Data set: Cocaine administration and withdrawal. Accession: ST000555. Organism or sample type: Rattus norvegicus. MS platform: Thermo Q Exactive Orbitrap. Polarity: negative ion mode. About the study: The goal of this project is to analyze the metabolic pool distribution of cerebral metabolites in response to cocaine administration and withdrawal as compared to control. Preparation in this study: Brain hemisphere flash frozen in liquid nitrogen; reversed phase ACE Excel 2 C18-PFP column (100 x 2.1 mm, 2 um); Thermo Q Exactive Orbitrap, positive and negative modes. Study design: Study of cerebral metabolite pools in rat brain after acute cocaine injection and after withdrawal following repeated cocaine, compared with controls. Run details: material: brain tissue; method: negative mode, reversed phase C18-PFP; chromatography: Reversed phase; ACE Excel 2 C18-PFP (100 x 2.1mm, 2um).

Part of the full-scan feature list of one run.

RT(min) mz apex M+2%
5.27 690.8 6.2e3 -
5.27 431.2 6.1e3 -
5.27 296.6 3.3e4 -
5.27 645.9 2.4e4 -
5.27 383.2 2.3e4 -
5.27 372.4 1.6e4 -
5.27 927.2 1.2e4 -
5.27 715.7 1.1e4 -
5.27 830.8 1.1e4 -
5.27 323.3 1.0e4 -
5.27 731.0 9.0e3 -
5.27 955.1 8.2e3 -
5.27 523.3 7.4e3 -
5.27 945.4 6.5e3 -
5.28 372.8 3.7e4 -
5.28 415.2 2.0e4 -
5.28 952.3 1.8e4 -
5.28 373.7 1.6e4 -
5.28 928.2 1.4e4 -
5.28 492.1 1.2e4 -
5.28 714.5 1.1e4 -
5.28 906.0 1.1e4 -
5.28 375.3 1.0e4 -
5.28 341.3 9.7e3 -
5.28 487.1 9.4e3 -
5.28 630.6 9.3e3 -
5.28 774.1 9.0e3 -
5.28 514.8 6.8e3 -
5.28 527.4 6.5e3 -
5.28 739.7 6.5e3 -
5.28 155.1 5.9e3 -
5.29 269.3 3.7e4 -
5.29 542.2 3.2e4 -
5.29 456.4 1.1e4 -
5.29 796.0 1.1e4 -
5.29 135.0 8.8e3 -
5.29 855.5 8.4e3 -
5.29 689.9 7.7e3 -
5.29 404.4 7.5e3 -
5.29 752.7 6.2e3 -
5.29 748.7 6.0e3 -
5.29 762.6 5.8e3 -
5.29 639.2 2.2e4 -
5.29 698.7 1.8e4 -
5.29 393.1 1.3e4 -
5.29 811.7 1.2e4 -
5.29 696.7 1.1e4 -
5.29 880.4 1.0e4 -
5.29 730.0 9.8e3 -
5.29 666.2 9.5e3 -
5.29 743.2 9.0e3 -
5.29 490.9 8.9e3 -
5.29 467.4 8.3e3 -
5.29 773.0 7.1e3 -
5.29 388.2 5.8e3 -
5.30 470.2 3.0e4 -
5.30 900.6 3.0e4 -
5.30 615.2 2.1e4 -
5.30 904.3 1.4e4 -
5.30 506.3 1.1e4 -
5.30 942.0 1.0e4 -
5.30 427.3 9.1e3 -
5.30 219.3 6.7e3 -
5.30 559.4 3.2e4 -
5.30 726.6 2.9e4 -
5.30 957.7 1.8e4 -
5.30 658.9 1.6e4 -
5.30 653.4 1.1e4 -
5.30 673.7 5.8e3 -
5.31 862.6 3.4e4 -
5.31 582.7 3.3e4 -
5.31 848.6 2.5e4 -
5.31 478.6 2.2e4 -
5.31 483.3 1.8e4 -
5.31 632.4 1.7e4 -
5.31 309.4 1.6e4 -
5.31 864.7 1.6e4 -
5.31 407.5 1.4e4 -
5.31 893.9 1.3e4 -
5.31 307.3 1.3e4 -
5.31 918.0 1.1e4 -
5.32 289.3 3.7e4 -
5.32 184.0 2.9e4 -
5.32 656.8 2.8e4 -
5.32 185.1 2.5e4 -
5.32 847.0 2.3e4 -
5.32 740.2 2.3e4 -
5.32 479.1 2.1e4 -
5.32 625.5 2.1e4 -
5.32 685.6 2.0e4 -
5.32 284.4 1.9e4 -
5.32 460.4 1.8e4 -
5.32 693.4 1.8e4 -
5.32 608.5 1.7e4 -
5.32 882.3 1.2e4 -
5.32 516.5 3.2e4 -
5.32 129.1 3.1e4 -
5.32 622.5 3.0e4 -
5.32 517.3 2.9e4 -
5.32 429.4 2.0e4 -
5.32 669.5 1.2e4 -
5.32 564.4 9.0e3 -
5.33 375.1 2.6e4 -
5.33 665.2 2.0e4 -
5.33 145.0 1.2e4 -
5.33 161.1 9.8e3 -
5.34 810.4 3.7e4 -
5.34 937.3 3.5e4 -
5.34 387.1 3.1e4 -
5.34 293.4 2.8e4 -
5.34 701.2 2.1e4 -
5.34 687.6 2.1e4 -
5.34 515.3 1.0e4 -
5.34 419.4 3.7e4 -
5.34 285.5 3.4e4 -
5.34 317.3 3.2e4 -
5.34 410.9 2.9e4 -
5.34 946.0 2.9e4 -
5.34 640.1 2.6e4 -
5.34 591.3 2.6e4 -
5.34 770.7 2.4e4 -
5.34 388.9 2.3e4 -
5.34 944.9 2.2e4 -
5.34 312.3 2.2e4 -
5.34 827.6 1.8e4 -
5.34 105.1 1.5e4 -
5.35 677.4 2.9e4 -
5.35 663.6 2.7e4 -
5.35 891.2 2.6e4 -
5.35 972.8 2.4e4 -
5.35 637.4 2.1e4 -
5.35 121.1 2.1e4 -
5.35 173.0 1.1e4 -
5.36 286.3 3.4e4 -
5.36 921.7 2.6e4 -
5.36 390.3 7.8e3 -
5.36 271.3 3.4e4 -
5.36 433.4 1.7e4 -
5.37 455.4 1.8e4 -
5.37 270.6 1.7e4 -
5.37 713.4 1.5e4 -
5.38 613.2 3.9e4 -
5.38 978.9 3.6e4 -
5.38 834.6 3.3e4 -
5.38 916.4 3.3e4 -
5.38 515.6 3.1e4 -
5.38 972.3 2.7e4 -
5.38 456.3 2.6e4 -
5.38 789.6 2.5e4 -
5.38 699.4 2.1e4 -
5.38 432.3 1.9e4 -
5.38 201.2 1.6e4 -
5.38 135.1 8.5e3 -
5.38 171.1 3.5e4 -
5.38 359.4 3.3e4 -
5.38 612.1 3.2e4 -
5.38 762.6 2.3e4 -
5.38 808.5 2.0e4 -
5.38 511.3 2.0e4 -
5.38 410.5 2.0e4 -
5.38 421.1 1.9e4 -
5.38 952.6 1.5e4 -
5.38 910.4 1.5e4 -
5.38 399.3 1.4e4 -
5.38 642.4 1.3e4 -
5.38 726.2 1.2e4 -
5.39 889.8 3.9e4 -
5.39 828.5 3.5e4 -
5.39 649.8 3.2e4 -
5.39 611.4 3.2e4 -
5.39 625.1 3.1e4 -
5.39 682.9 3.0e4 -
5.39 685.2 3.0e4 -
5.39 926.3 2.9e4 -
5.39 728.5 2.8e4 -
5.39 395.4 2.7e4 -
5.39 518.5 2.7e4 -
5.39 400.9 2.6e4 -
5.39 187.2 1.9e4 -
5.39 955.3 1.6e4 -
5.39 393.9 1.5e4 -
5.39 357.3 1.3e4 -
5.39 371.2 1.2e4 -
5.39 143.2 9.8e3 -
5.39 85.1 9.5e3 -
5.39 543.4 9.2e3 -
5.39 166.1 7.5e3 -
5.40 861.4 3.6e4 -
5.40 712.6 3.5e4 -
5.40 758.6 3.3e4 -
5.40 926.8 2.8e4 -
5.40 157.2 2.6e4 -
5.40 863.3 2.2e4 -
5.40 720.4 1.7e4 -
5.40 727.7 1.4e4 -
5.40 321.2 1.3e4 -
5.40 461.1 9.8e3 -
5.40 322.4 9.0e3 -
5.40 847.6 3.6e4 -
5.40 571.6 3.3e4 -
5.40 545.7 2.5e4 -
5.40 599.6 2.3e4 -
5.40 900.2 2.2e4 -
5.40 115.1 1.7e4 -
5.40 506.3 6.4e3 -
5.41 412.9 2.8e4 -
5.41 775.8 2.6e4 -
5.41 614.2 1.6e4 -
5.41 314.0 1.6e4 -
5.41 884.5 1.0e4 -
5.42 674.8 3.4e4 -
5.42 91.1 2.8e4 -
5.42 184.1 2.2e4 -
5.42 95.0 1.6e4 -
5.42 895.9 2.7e4 -
5.42 519.4 2.3e4 -
5.43 773.7 3.7e4 -
5.43 415.1 3.2e4 -
5.43 602.1 2.6e4 -
5.43 233.2 2.3e4 -
5.43 627.8 2.2e4 -
5.43 933.3 2.1e4 -
5.43 416.2 1.9e4 -
5.43 851.5 1.8e4 -
5.43 962.8 1.4e4 -
5.43 772.1 1.1e4 -
5.43 821.6 1.0e4 -
5.43 495.4 2.1e4 -
5.43 425.1 1.7e4 -
5.43 817.3 1.4e4 -
5.43 855.1 1.3e4 -
5.43 161.2 8.0e3 -
5.44 761.6 3.9e4 -
5.44 648.5 3.0e4 -
5.44 601.2 2.8e4 -
5.44 157.1 2.7e4 -
5.44 714.5 2.4e4 -
5.44 637.3 2.4e4 -
5.44 385.1 2.2e4 -
5.44 625.1 2.1e4 -
5.44 389.0 1.6e4 -
5.44 480.3 1.2e4 -
5.44 827.6 1.2e4 -
5.45 890.7 3.1e4 -
5.45 397.2 2.2e4 -
5.45 736.4 1.5e4 -
5.45 459.4 3.9e4 -
5.45 791.2 1.6e4 -
5.45 936.4 1.3e4 -
5.46 862.7 3.5e4 -
5.46 213.2 3.2e4 -
5.46 439.1 2.6e4 -
5.46 321.3 2.3e4 -
5.46 671.5 1.9e4 -
5.46 457.3 1.9e4 -
5.46 929.5 1.3e4 -
5.47 727.2 3.8e4 -
5.47 889.8 3.7e4 -
5.47 632.7 3.4e4 -
5.47 709.5 3.1e4 -
5.47 247.4 2.8e4 -
5.47 687.5 1.9e4 -
5.48 863.3 3.4e4 -
5.48 999.8 3.0e4 -
5.48 748.7 2.8e4 -
5.48 916.7 2.8e4 -
5.48 771.6 2.1e4 -
5.48 685.4 2.0e4 -
5.48 700.5 1.8e4 -
5.48 246.3 3.3e4 -
5.48 448.6 2.9e4 -
5.48 128.9 2.6e4 -
5.48 935.2 2.4e4 -
5.48 185.0 2.3e4 -
5.48 553.1 2.2e4 -
5.48 91.0 2.2e4 -
5.48 391.0 2.0e4 -
5.48 574.8 1.8e4 -
5.48 805.3 1.6e4 -
5.48 974.6 1.6e4 -
5.48 143.3 1.3e4 -
5.48 85.0 1.2e4 -
5.49 335.3 3.1e4 -
5.49 964.9 3.1e4 -
5.49 667.2 3.0e4 -
5.49 538.9 2.8e4 -
5.49 183.0 2.1e4 -
5.49 325.5 2.0e4 -
5.49 846.7 1.9e4 -
5.49 611.0 1.3e4 -
5.49 688.9 1.1e4 -
5.50 427.1 3.3e4 -
5.50 980.3 3.2e4 -
5.50 895.4 3.2e4 -
5.50 600.8 2.7e4 -
5.50 911.3 2.6e4 -
5.50 398.4 1.8e4 -
5.50 229.2 1.7e4 -
5.50 505.6 1.3e4 -
5.50 751.6 8.7e3 -
5.50 899.3 2.9e4 -
5.50 383.4 2.5e4 -
5.50 301.3 1.8e4 -
5.50 291.2 1.4e4 -
5.50 960.9 1.2e4 -
5.50 917.8 1.2e4 -
5.50 924.2 1.2e4 -
5.50 512.2 9.8e3 -
5.50 937.5 9.6e3 -
5.50 992.5 9.6e3 -
5.50 223.3 8.8e3 -
5.51 891.2 3.6e4 -
5.51 956.6 2.7e4 -
5.51 892.6 1.2e4 -
5.51 959.5 1.1e4 -
5.51 388.3 6.9e3 -
5.51 995.1 5.7e3 -
5.52 901.6 3.7e4 -
5.52 857.4 3.6e4 -
5.52 879.6 2.2e4 -
5.52 577.3 1.8e4 -
5.52 940.0 1.8e4 -
5.52 272.3 1.3e4 -
5.52 623.0 1.2e4 -
5.52 926.6 7.4e3 -
5.52 515.6 6.5e3 -
5.52 723.3 6.4e3 -
5.52 836.6 3.4e4 22
5.52 339.3 3.0e4 -
5.52 579.0 1.3e4 -
5.52 406.2 8.8e3 -
5.52 639.3 8.4e3 -
5.52 467.7 7.9e3 -
5.52 555.4 7.9e3 -
5.52 187.1 5.8e3 -
5.53 898.2 3.1e4 -
5.53 958.6 1.6e4 -
5.53 237.2 1.2e4 -
5.53 814.2 1.1e4 -
5.53 945.8 1.1e4 -
5.53 922.5 9.9e3 -
5.53 169.1 9.3e3 -
5.53 817.2 8.8e3 -
5.53 943.4 8.8e3 -
5.53 962.9 8.0e3 -
5.53 391.4 7.7e3 -
5.53 250.4 7.2e3 -
5.53 628.9 6.5e3 -
5.53 419.4 6.2e3 -
5.54 901.2 3.9e4 -
5.54 871.6 2.0e4 -
5.54 916.3 1.9e4 -
5.54 893.5 1.1e4 -
5.54 373.4 1.1e4 -
5.54 985.5 1.0e4 -
5.54 535.6 8.7e3 -
5.54 522.7 8.3e3 -
5.54 806.4 7.4e3 -
5.54 372.4 2.4e4 -
5.54 917.2 1.8e4 -
5.54 712.5 1.4e4 -
5.54 931.5 1.4e4 -
5.54 913.3 1.2e4 -
5.54 533.2 1.2e4 -
5.54 993.2 1.1e4 -
5.54 798.8 1.1e4 -
5.54 703.5 6.0e3 -
5.55 382.1 3.1e4 -
5.55 616.2 1.8e4 -
5.55 652.5 1.4e4 -
5.55 709.5 1.1e4 -
5.55 882.6 1.1e4 -
5.55 830.6 7.6e3 -
5.55 407.5 7.4e3 -
5.55 374.2 6.7e3 -
5.55 845.5 6.7e3 -
5.56 811.8 1.8e4 -
5.56 994.2 1.4e4 -
5.56 341.3 1.4e4 -
5.56 524.2 1.3e4 -
5.56 417.5 1.2e4 -
5.56 952.2 9.9e3 -
5.56 510.6 9.6e3 -
5.56 439.4 8.4e3 -
5.56 996.4 7.3e3 -
5.56 304.6 7.1e3 -
5.56 977.1 6.8e3 -
5.56 984.8 6.3e3 -
5.56 900.3 2.4e4 -
5.56 340.9 2.2e4 -
5.56 433.4 1.8e4 -
5.56 964.9 1.3e4 -
5.56 822.7 1.3e4 -
5.56 929.4 9.3e3 -
5.56 746.6 7.6e3 -
5.56 453.5 6.9e3 -
5.56 599.7 6.8e3 -
5.56 923.5 6.6e3 -
5.56 792.6 6.1e3 -
5.57 798.0 2.3e4 -
